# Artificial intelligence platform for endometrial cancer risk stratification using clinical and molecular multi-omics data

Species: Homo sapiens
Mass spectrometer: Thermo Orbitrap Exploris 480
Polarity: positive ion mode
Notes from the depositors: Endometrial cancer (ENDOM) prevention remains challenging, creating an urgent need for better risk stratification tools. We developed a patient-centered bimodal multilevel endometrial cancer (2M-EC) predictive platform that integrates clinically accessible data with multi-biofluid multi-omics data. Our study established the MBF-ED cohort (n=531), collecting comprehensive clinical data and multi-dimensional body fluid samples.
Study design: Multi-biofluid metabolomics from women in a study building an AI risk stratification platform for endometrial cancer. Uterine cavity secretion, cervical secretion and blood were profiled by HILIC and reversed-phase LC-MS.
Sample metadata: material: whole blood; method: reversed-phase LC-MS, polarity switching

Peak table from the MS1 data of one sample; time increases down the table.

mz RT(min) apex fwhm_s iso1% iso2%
271.003 1.16 5.5e5 16 - -
638.087 1.16 4.8e5 16 - -
128.954 1.18 2.0e6 7 - -
144.927 1.18 1.7e6 6 - -
160.901 1.18 1.0e6 7 - -
308.934 1.18 9.1e5 7 - -
427.119 1.18 8.8e5 9 - -
226.988 1.18 6.9e5 6 - -
210.012 1.18 6.5e5 10 - -
572.060 1.18 6.1e5 17 - -
122.964 1.18 5.5e5 15 - -
322.970 1.18 5.3e5 7 - -
242.962 1.18 4.8e5 7 - -
534.103 1.18 4.6e5 8 - -
354.940 1.18 4.4e5 5 - -
208.014 1.19 3.3e6 12 - -
602.055 1.19 1.4e6 14 - -
258.069 1.19 1.3e6 12 - -
411.145 1.19 1.2e6 9 - -
138.938 1.19 1.2e6 19 - -
204.968 1.19 1.1e6 16 - -
292.960 1.19 1.1e6 5 - -
394.084 1.19 1.0e6 16 - -
587.007 1.19 7.9e5 12 - -
232.154 1.19 7.8e5 8 - -
358.044 1.19 6.7e5 8 - -
608.992 1.19 6.0e5 10 - -
684.059 1.19 5.6e5 12 - -
487.950 1.19 5.3e5 22 - -
231.989 1.19 5.2e5 24 - -
329.142 1.19 4.7e5 9 - -
270.958 1.19 4.7e5 12 - -
562.993 1.19 4.4e5 16 - -
549.053 1.19 4.2e5 5 - -
571.036 1.20 9.1e5 8 - -
593.019 1.20 8.1e5 7 - -
78.956 1.20 5.7e5 7 - -
480.990 1.20 5.6e5 11 - -
366.076 1.20 4.9e5 5 - -
346.994 1.20 4.1e5 9 - -
